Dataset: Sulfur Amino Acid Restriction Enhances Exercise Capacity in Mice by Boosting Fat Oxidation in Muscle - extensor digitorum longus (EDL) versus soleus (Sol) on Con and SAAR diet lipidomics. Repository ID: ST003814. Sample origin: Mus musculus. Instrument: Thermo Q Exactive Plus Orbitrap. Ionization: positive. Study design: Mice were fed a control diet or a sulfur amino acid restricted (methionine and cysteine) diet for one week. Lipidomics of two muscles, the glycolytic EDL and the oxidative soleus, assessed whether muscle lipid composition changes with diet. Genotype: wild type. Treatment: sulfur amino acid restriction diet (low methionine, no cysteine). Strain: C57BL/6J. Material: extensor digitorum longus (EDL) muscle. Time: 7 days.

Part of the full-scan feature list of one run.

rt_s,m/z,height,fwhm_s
994,600.557,5.4e5,13
994,666.603,4.5e5,15
994,768.651,3.6e5,7
994,692.704,2.5e5,10
994,938.767,2.0e5,24
994,621.545,2.0e5,10
994,565.519,2.0e5,17
996,680.704,1.6e6,11
996,694.719,8.7e5,11
996,666.688,8.4e5,14
996,603.535,6.9e5,11
996,668.562,3.3e5,10
996,608.598,3.1e5,13
996,848.697,2.7e5,15
996,734.630,2.5e5,21
996,708.610,2.1e5,55
997,667.528,1.2e6,8
997,341.305,6.1e5,13
997,744.650,5.4e5,11
997,690.604,4.1e5,7
997,645.546,3.7e5,10
997,702.569,2.8e5,6
997,722.630,2.4e5,11
999,947.912,1.3e6,13
999,644.562,6.0e5,14
999,712.587,4.7e5,10
1000,595.650,4.9e5,8
1000,387.289,2.3e5,6
1000,572.448,2.3e5,53
1000,736.752,2.2e5,7
1001,844.679,1.5e6,13
1001,790.656,6.4e5,11
1001,794.686,6.2e5,11
1001,567.478,2.9e5,8
1001,462.430,2.7e5,7
1001,853.693,2.1e5,8
1003,806.621,9.7e5,11
1003,830.707,9.5e5,8
1003,719.516,7.4e5,11
1003,896.690,7.3e5,10
1003,809.585,7.1e5,10
1003,820.637,5.8e5,13
1003,910.705,5.1e5,8
1003,626.572,4.3e5,13
1003,634.614,4.2e5,15
1003,871.698,3.6e5,22
1003,772.274,3.6e5,10
1003,882.674,3.2e5,7
1003,734.811,2.8e5,48
1003,776.785,2.6e5,13
1003,826.611,2.0e5,7
1004,688.588,1.3e6,10
1004,829.716,7.7e5,13
1004,984.907,3.6e5,13
1004,926.699,2.8e5,8
1004,836.632,2.4e5,10
1006,947.286,8.9e5,11
1006,934.291,8.1e5,8
1006,976.338,7.0e5,8
1006,985.302,6.4e5,11
1006,988.337,5.8e5,10
1006,523.509,2.1e5,36
1007,971.286,1.3e6,11
1007,468.112,8.2e5,11
1007,642.509,2.6e5,11
1007,707.190,2.3e5,10
1007,894.740,2.1e5,22
1008,689.202,4.9e5,11
1008,784.314,4.9e5,13
1008,842.708,4.3e5,11
1008,748.645,3.0e5,10
1008,730.267,2.9e5,13
1008,760.646,2.4e5,11
1008,610.614,2.3e5,22
1008,802.632,2.1e5,8
1008,732.264,2.1e5,8
1008,975.951,2.0e5,43
1008,864.690,1.9e5,8
1010,740.640,3.2e5,11
1010,824.698,2.7e5,14
1011,706.743,6.3e5,11
1011,529.462,4.5e5,10
1011,815.717,4.0e5,8
1011,874.714,3.3e5,17
1011,828.650,2.8e5,13
1011,540.535,2.4e5,27
1011,776.823,2.4e5,10
1013,664.588,1.3e6,10
1013,714.687,6.6e5,14
1013,784.764,5.9e5,13
1013,798.782,3.3e5,13
1013,814.776,2.8e5,182
1013,836.696,2.7e5,10
1014,870.695,6.6e5,22
1014,255.211,5.9e5,15
1014,644.596,4.4e5,8
1014,709.718,2.7e5,10
1014,656.526,2.1e5,14
1014,555.535,1.9e5,7
1015,604.603,1.4e6,10
